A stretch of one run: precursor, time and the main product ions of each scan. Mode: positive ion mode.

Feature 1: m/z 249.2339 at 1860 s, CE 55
mass | Intensity
--- | ---
56.3540 | 82
76.1137 | 80
92.4491 | 89
173.7564 | 100

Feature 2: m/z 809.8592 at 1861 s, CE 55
mass | Intensity
--- | ---
402.0055 | 69
435.1307 | 79
562.2964 | 100
562.3966 | 72
792.7613 | 89

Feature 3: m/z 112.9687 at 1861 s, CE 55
mass | Intensity
--- | ---
59.2304 | 99
60.6161 | 85
64.7745 | 89
68.3957 | 88
73.5572 | 97
75.6697 | 100
82.0109 | 94
110.9668 | 94

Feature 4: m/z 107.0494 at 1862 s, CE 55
mass | Intensity
--- | ---
50.6950 | 93
57.4712 | 100
59.4840 | 93
62.0681 | 100
70.1444 | 96

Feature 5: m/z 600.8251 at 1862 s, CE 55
mass | Intensity
--- | ---
56.1156 | 62
64.9146 | 67
78.1540 | 75
103.1786 | 73
107.5569 | 79
131.4612 | 79
132.3197 | 69
142.2536 | 73
159.2588 | 80
165.7426 | 73
184.1811 | 100
229.4085 | 88

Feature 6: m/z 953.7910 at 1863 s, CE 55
mass | Intensity
--- | ---
67.4171 | 65
105.4272 | 79
156.7590 | 84
194.6499 | 93
254.6767 | 83
265.4701 | 84
445.7370 | 100
574.8594 | 90

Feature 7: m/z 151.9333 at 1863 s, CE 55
mass | Intensity
--- | ---
50.3030 | 58
51.1196 | 63
54.7418 | 66
56.3049 | 70
58.6531 | 78
77.6131 | 73
79.5462 | 75
82.1476 | 82
112.3352 | 100
124.4448 | 88
142.3079 | 90
145.0619 | 76

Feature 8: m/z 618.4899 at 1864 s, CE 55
mass | Intensity
--- | ---
65.0832 | 74
191.2010 | 88
366.6620 | 90
469.0156 | 86
591.8501 | 100

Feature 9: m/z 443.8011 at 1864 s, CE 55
mass | Intensity
--- | ---
51.4275 | 73
55.8721 | 84
73.2625 | 72
114.5658 | 81
122.7942 | 94
126.8372 | 100
175.2319 | 83
296.7515 | 83

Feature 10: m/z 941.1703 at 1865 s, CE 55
mass | Intensity
--- | ---
67.7836 | 70
93.2940 | 80
100.8455 | 73
113.6584 | 82
131.2636 | 71
155.0362 | 69
187.7663 | 74
353.0503 | 76
937.6791 | 100

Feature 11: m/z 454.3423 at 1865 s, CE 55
mass | Intensity
--- | ---
115.8915 | 74
119.1147 | 79
206.7566 | 92
373.1925 | 100

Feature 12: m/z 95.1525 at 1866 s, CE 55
mass | Intensity
--- | ---
60.0608 | 86
60.2928 | 85
60.3393 | 100
77.8106 | 88

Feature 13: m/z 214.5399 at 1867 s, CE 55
mass | Intensity
--- | ---
56.7865 | 75
79.7801 | 100
89.7880 | 85
206.5707 | 99

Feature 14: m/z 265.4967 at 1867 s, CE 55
mass | Intensity
--- | ---
58.9347 | 92
67.0871 | 94
79.1013 | 92
81.9778 | 100

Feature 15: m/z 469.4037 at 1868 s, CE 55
mass | Intensity
--- | ---
53.5558 | 93
61.7771 | 88
63.1578 | 79
96.0381 | 85
233.2815 | 95
254.7670 | 100

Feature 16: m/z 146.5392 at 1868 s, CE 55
mass | Intensity
--- | ---
54.3466 | 83
55.4264 | 95
57.6154 | 77
67.0302 | 82
71.5659 | 87
79.9604 | 100
144.0257 | 100

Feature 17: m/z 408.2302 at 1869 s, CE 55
mass | Intensity
--- | ---
64.0646 | 97
72.1057 | 98
74.0819 | 85
98.8676 | 99
148.9396 | 100

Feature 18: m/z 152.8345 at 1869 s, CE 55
mass | Intensity
--- | ---
55.4657 | 85
60.4028 | 100

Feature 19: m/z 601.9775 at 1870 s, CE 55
mass | Intensity
--- | ---
126.8422 | 85
211.8970 | 98
265.2447 | 93
286.3156 | 94
297.3503 | 100
370.3886 | 91

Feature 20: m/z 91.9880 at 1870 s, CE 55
mass | Intensity
--- | ---
55.0709 | 91
58.7413 | 91
61.8107 | 100

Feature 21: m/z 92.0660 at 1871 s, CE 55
mass | Intensity
--- | ---
53.7044 | 92
66.7649 | 91
73.2018 | 88
74.2405 | 100

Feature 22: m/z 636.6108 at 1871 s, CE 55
mass | Intensity
--- | ---
50.9298 | 69
64.9351 | 75
68.0899 | 77
99.9202 | 82
307.2771 | 89
409.3545 | 100

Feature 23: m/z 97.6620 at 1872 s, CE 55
mass | Intensity
--- | ---
60.4109 | 89
63.6628 | 93
66.6421 | 87
76.4632 | 81
93.7654 | 93
95.6432 | 100

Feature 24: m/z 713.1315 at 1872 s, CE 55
mass | Intensity
--- | ---
59.1144 | 70
60.4699 | 63
66.3738 | 81
70.1874 | 79
70.5136 | 79
71.4054 | 71
90.2363 | 80
101.6933 | 97
124.4156 | 88
227.0808 | 93
270.5298 | 81
531.2175 | 100

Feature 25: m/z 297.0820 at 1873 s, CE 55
mass | Intensity
--- | ---
91.0188 | 100
167.9400 | 92
281.1812 | 97
286.2999 | 90

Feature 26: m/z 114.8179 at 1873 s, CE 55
mass | Intensity
--- | ---
50.9174 | 83
63.5679 | 91
86.3558 | 100

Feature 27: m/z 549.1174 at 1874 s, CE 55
mass | Intensity
--- | ---
61.0846 | 96
64.9987 | 82
326.2393 | 94
532.6000 | 100

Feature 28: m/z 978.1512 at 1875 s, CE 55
mass | Intensity
--- | ---
79.8737 | 80
121.5861 | 89
128.8054 | 84
148.6140 | 100
222.0793 | 82
269.7340 | 87

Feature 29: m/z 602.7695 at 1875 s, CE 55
mass | Intensity
--- | ---
58.8992 | 90
92.8822 | 73
196.7869 | 77
314.1456 | 82
340.0831 | 94
364.3105 | 100
531.3560 | 85

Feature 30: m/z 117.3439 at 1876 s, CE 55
mass | Intensity
--- | ---
52.9829 | 87
69.4288 | 97
106.3069 | 100

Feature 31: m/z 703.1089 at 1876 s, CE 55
mass | Intensity
--- | ---
58.0177 | 69
72.9382 | 81
187.8962 | 84
276.2943 | 100

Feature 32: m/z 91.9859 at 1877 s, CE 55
mass | Intensity
--- | ---
50.1577 | 91
78.6639 | 76
83.6620 | 100

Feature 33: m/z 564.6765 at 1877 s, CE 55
mass | Intensity
--- | ---
51.2697 | 67
56.7347 | 76
71.3671 | 94
77.1073 | 74
93.3182 | 79
99.5046 | 84
99.6799 | 79
110.4908 | 82
233.3731 | 100
305.1431 | 91
308.5496 | 91

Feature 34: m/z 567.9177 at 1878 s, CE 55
mass | Intensity
--- | ---
64.0769 | 80
72.9317 | 77
107.1123 | 83
191.7948 | 100
550.0891 | 96

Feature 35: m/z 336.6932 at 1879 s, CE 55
mass | Intensity
--- | ---
56.4014 | 69
92.1579 | 74
93.0206 | 78
95.5492 | 81
120.6888 | 87
144.8539 | 100
233.4947 | 89

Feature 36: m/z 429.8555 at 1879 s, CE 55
mass | Intensity
--- | ---
53.5829 | 91
60.2510 | 89
98.3444 | 95
147.3389 | 91
165.6116 | 90
197.8456 | 98
220.4113 | 100

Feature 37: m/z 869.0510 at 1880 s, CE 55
mass | Intensity
--- | ---
129.1484 | 79
216.9642 | 75
243.1051 | 78
673.8737 | 100

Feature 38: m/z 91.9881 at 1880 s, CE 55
mass | Intensity
--- | ---
51.7325 | 84
60.4868 | 92
82.2737 | 100
83.4802 | 98

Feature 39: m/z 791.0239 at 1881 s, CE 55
mass | Intensity
--- | ---
57.0192 | 73
187.1920 | 82
310.6725 | 82
342.1930 | 86
563.4926 | 94
749.3090 | 100

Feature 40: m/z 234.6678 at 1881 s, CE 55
mass | Intensity
--- | ---
67.2332 | 73
67.4761 | 83
78.7713 | 86
110.0173 | 79
117.1694 | 85
128.0408 | 95
135.7859 | 91
153.4613 | 100
195.1061 | 94
213.4988 | 100

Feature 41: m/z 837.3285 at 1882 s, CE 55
mass | Intensity
--- | ---
75.9971 | 59
301.7734 | 70
345.0806 | 72
515.2264 | 78
737.0345 | 86
766.8674 | 100

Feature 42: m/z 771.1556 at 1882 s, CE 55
mass | Intensity
--- | ---
84.8955 | 92
323.9756 | 99
359.9893 | 100
540.8942 | 97

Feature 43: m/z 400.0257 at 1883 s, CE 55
mass | Intensity
--- | ---
56.4842 | 71
60.9719 | 81
84.2091 | 90
91.6827 | 89
112.7966 | 85
121.7796 | 96
126.8839 | 94
132.7859 | 82
205.4680 | 100
236.3080 | 91

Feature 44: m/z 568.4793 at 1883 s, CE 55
mass | Intensity
--- | ---
65.9205 | 80
100.9187 | 95
249.9578 | 89
432.8373 | 100
513.2023 | 93

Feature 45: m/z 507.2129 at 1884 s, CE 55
mass | Intensity
--- | ---
57.9053 | 78
178.9755 | 84
207.2539 | 90
222.0573 | 89
300.7141 | 95
316.1684 | 96
489.9331 | 100

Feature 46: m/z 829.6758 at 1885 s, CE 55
mass | Intensity
--- | ---
59.9339 | 69
82.9783 | 78
84.9140 | 87
207.1524 | 85
415.8583 | 100
576.4398 | 92
617.0985 | 96

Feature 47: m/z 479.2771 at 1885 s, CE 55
mass | Intensity
--- | ---
228.7481 | 88
246.9646 | 85
290.1067 | 89
416.6584 | 98
432.2522 | 93
465.8631 | 100

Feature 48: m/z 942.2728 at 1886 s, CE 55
mass | Intensity
--- | ---
69.5844 | 75
88.3849 | 84
131.4100 | 89
169.0536 | 90
170.7591 | 100
668.9911 | 92

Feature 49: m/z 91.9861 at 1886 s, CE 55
mass | Intensity
--- | ---
52.0673 | 90
52.1253 | 90
58.3152 | 94
69.7232 | 99
73.8501 | 89
81.8633 | 100

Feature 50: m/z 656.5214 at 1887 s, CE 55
mass | Intensity
--- | ---
51.8341 | 93
64.2419 | 94
74.0723 | 90
76.7806 | 85
133.4855 | 100

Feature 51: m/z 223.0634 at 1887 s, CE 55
mass | Intensity
--- | ---
52.9065 | 73
59.6964 | 82
68.5802 | 79
69.6353 | 81
97.0980 | 90
99.2378 | 79
127.0326 | 100

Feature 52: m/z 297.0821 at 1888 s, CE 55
mass | Intensity
--- | ---
82.0153 | 74
83.0951 | 76
83.8728 | 86
110.9990 | 84
263.9011 | 100

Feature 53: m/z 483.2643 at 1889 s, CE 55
mass | Intensity
--- | ---
50.2745 | 90
63.3190 | 77
69.2142 | 90
91.9868 | 100
100.1900 | 91
135.1190 | 95
277.3443 | 92

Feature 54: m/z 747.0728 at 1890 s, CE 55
mass | Intensity
--- | ---
166.0431 | 91
414.3143 | 88
460.6890 | 95
567.7593 | 98
737.8684 | 100
743.4509 | 91

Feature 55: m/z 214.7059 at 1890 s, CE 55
mass | Intensity
--- | ---
53.7836 | 71
63.4012 | 79
90.0677 | 88
93.3233 | 100
115.5158 | 81
132.9483 | 80
176.4413 | 84
185.5627 | 85

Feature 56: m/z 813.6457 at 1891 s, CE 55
mass | Intensity
--- | ---
59.1009 | 86
59.3037 | 79
60.1381 | 70
111.1480 | 100
146.2139 | 90
153.7971 | 86
197.7247 | 91
372.6956 | 90
529.0752 | 96

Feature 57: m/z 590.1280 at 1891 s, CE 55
mass | Intensity
--- | ---
58.9154 | 75
62.0300 | 79
97.1293 | 81
123.9596 | 100

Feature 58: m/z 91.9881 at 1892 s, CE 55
mass | Intensity
--- | ---
55.2598 | 94
60.2861 | 100
63.7363 | 96

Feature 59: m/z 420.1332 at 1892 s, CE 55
mass | Intensity
--- | ---
63.8232 | 80
137.9306 | 100
198.8903 | 71
361.6608 | 84

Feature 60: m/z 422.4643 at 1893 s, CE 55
mass | Intensity
--- | ---
72.6978 | 87
123.6492 | 98
132.4892 | 95
356.6955 | 91
400.5659 | 100

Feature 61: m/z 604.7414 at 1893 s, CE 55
mass | Intensity
--- | ---
60.8102 | 71
200.2004 | 76
207.6516 | 75
262.5926 | 78
278.7837 | 78
494.2635 | 100

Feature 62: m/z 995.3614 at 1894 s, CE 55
mass | Intensity
--- | ---
83.9085 | 86
95.0472 | 89
192.0515 | 99
701.2440 | 100

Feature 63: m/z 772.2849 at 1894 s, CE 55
mass | Intensity
--- | ---
140.8996 | 81
170.9962 | 100
288.8130 | 100
304.2119 | 88
445.1386 | 86
716.2043 | 84
740.4182 | 80

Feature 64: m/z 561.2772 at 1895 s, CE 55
mass | Intensity
--- | ---
52.3980 | 100
57.3681 | 75
61.3791 | 84
64.4313 | 73
66.5826 | 77
74.9126 | 82
77.4946 | 90
92.4541 | 83
378.0763 | 90
437.9673 | 92

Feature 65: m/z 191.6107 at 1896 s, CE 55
mass | Intensity
--- | ---
55.3527 | 93
61.9403 | 97
64.3064 | 96
76.2190 | 100
79.1272 | 91

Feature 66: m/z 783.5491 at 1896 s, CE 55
mass | Intensity
--- | ---
68.4683 | 78
72.2816 | 67
75.7433 | 79
77.9564 | 87
86.7645 | 68
88.8653 | 83
98.5520 | 100
113.3462 | 77
126.7975 | 77
145.3259 | 84
175.6385 | 85
222.6335 | 86
644.2778 | 97

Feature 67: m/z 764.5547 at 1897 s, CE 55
mass | Intensity
--- | ---
56.1408 | 73
58.4358 | 95
58.4390 | 80
61.0661 | 75
69.8987 | 83
82.4552 | 84
85.2692 | 81
221.5667 | 100
294.4083 | 94

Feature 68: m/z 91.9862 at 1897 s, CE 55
mass | Intensity
--- | ---
53.3900 | 85
59.8476 | 91
63.4652 | 87
64.8799 | 88
68.7962 | 79
79.7881 | 100

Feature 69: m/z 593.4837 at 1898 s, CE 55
mass | Intensity
--- | ---
53.0012 | 71
144.0583 | 87
148.9522 | 85
226.1894 | 100
377.2127 | 82

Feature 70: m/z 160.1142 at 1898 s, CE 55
mass | Intensity
--- | ---
53.1165 | 83
71.6334 | 85
90.3035 | 84
97.2021 | 87
116.0013 | 100
145.4535 | 100

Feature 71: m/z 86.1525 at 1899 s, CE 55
mass | Intensity
--- | ---
57.7028 | 75
60.1544 | 68
64.1634 | 80
68.8523 | 78
73.1084 | 100
83.4131 | 77

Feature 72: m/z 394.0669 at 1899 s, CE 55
mass | Intensity
--- | ---
66.9079 | 78
197.1433 | 84
236.0528 | 80
358.4385 | 100

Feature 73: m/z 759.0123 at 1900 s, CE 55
mass | Intensity
--- | ---
102.9027 | 89
346.1113 | 83
348.8076 | 79
363.4017 | 84
382.7637 | 86
680.1689 | 100

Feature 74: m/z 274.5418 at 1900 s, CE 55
mass | Intensity
--- | ---
56.4495 | 72
58.6934 | 68
61.8622 | 72
69.8060 | 95
78.5097 | 76
106.9734 | 78
145.3274 | 79
175.8313 | 75
177.0057 | 82
188.7209 | 100
192.4743 | 95

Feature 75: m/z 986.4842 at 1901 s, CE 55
mass | Intensity
--- | ---
87.4779 | 73
99.5801 | 92
138.2980 | 77
145.2067 | 81
163.7491 | 78
166.4104 | 81
240.3353 | 100
352.5210 | 76
387.3607 | 95
528.0826 | 96

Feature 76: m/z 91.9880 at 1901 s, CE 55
mass | Intensity
--- | ---
83.3861 | 100

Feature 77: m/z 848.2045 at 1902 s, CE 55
mass | Intensity
--- | ---
70.0677 | 91
119.9721 | 89
279.2108 | 98
414.8091 | 96
666.0975 | 100

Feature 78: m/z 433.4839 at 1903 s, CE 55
mass | Intensity
--- | ---
77.7423 | 71
85.0568 | 73
87.6444 | 84
177.2394 | 78
196.8822 | 80
289.9174 | 100
295.4561 | 84

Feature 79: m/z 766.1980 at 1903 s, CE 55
mass | Intensity
--- | ---
99.9643 | 81
232.8648 | 83
243.0753 | 75
243.9007 | 74
702.0863 | 100

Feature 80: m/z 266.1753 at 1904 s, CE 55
mass | Intensity
--- | ---
61.9713 | 88
76.9628 | 87
123.9043 | 100
222.9868 | 100

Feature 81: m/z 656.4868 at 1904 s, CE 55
mass | Intensity
--- | ---
163.1908 | 86
209.1037 | 82
404.8879 | 79
408.4991 | 100

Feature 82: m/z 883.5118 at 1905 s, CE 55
mass | Intensity
--- | ---
66.9360 | 69
77.0235 | 61
91.9863 | 63
137.1785 | 83
141.1698 | 71
164.0341 | 69
181.8624 | 65
290.1459 | 100

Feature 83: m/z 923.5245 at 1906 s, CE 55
mass | Intensity
--- | ---
65.2594 | 75
68.7812 | 78
69.0306 | 69
95.5565 | 95
459.3687 | 100

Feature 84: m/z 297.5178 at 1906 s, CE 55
mass | Intensity
--- | ---
57.2385 | 61
102.4539 | 91
145.7739 | 82
180.0617 | 100
191.3780 | 93

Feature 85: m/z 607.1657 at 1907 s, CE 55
mass | Intensity
--- | ---
50.8106 | 77
56.7314 | 92
72.5164 | 100
79.9825 | 87
258.7686 | 98

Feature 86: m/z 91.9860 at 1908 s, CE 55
mass | Intensity
--- | ---
54.5674 | 75
70.8961 | 98
86.0253 | 100

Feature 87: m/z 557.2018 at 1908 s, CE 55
mass | Intensity
--- | ---
50.3983 | 79
50.6220 | 86
51.8618 | 79
55.0639 | 78
74.5663 | 85
88.5174 | 98
90.1169 | 99
102.4190 | 98
103.8182 | 100

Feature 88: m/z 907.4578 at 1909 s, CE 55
mass | Intensity
--- | ---
93.5487 | 86
104.0040 | 77
798.7895 | 100

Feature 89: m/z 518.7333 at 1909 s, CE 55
mass | Intensity
--- | ---
66.5605 | 76
78.9693 | 87
96.2965 | 88
152.4182 | 87
360.8991 | 100
360.9425 | 99

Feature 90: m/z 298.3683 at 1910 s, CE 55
mass | Intensity
--- | ---
86.9526 | 98
177.7956 | 98
193.9842 | 97
196.2405 | 99
279.0880 | 100

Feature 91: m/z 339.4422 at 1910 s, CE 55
mass | Intensity
--- | ---
74.9439 | 87
141.0779 | 82
157.8925 | 100
198.0255 | 88

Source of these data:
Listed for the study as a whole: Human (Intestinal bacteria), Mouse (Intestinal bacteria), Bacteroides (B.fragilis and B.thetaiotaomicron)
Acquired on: Thermo Q-Exactive HF
Treatment: 13C-labelled inulin tracer
Material: microbial cells
Method: Fmoc-derivatization-LC-HRMS
Time: 24 h
Run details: sample source: Human feces
Title: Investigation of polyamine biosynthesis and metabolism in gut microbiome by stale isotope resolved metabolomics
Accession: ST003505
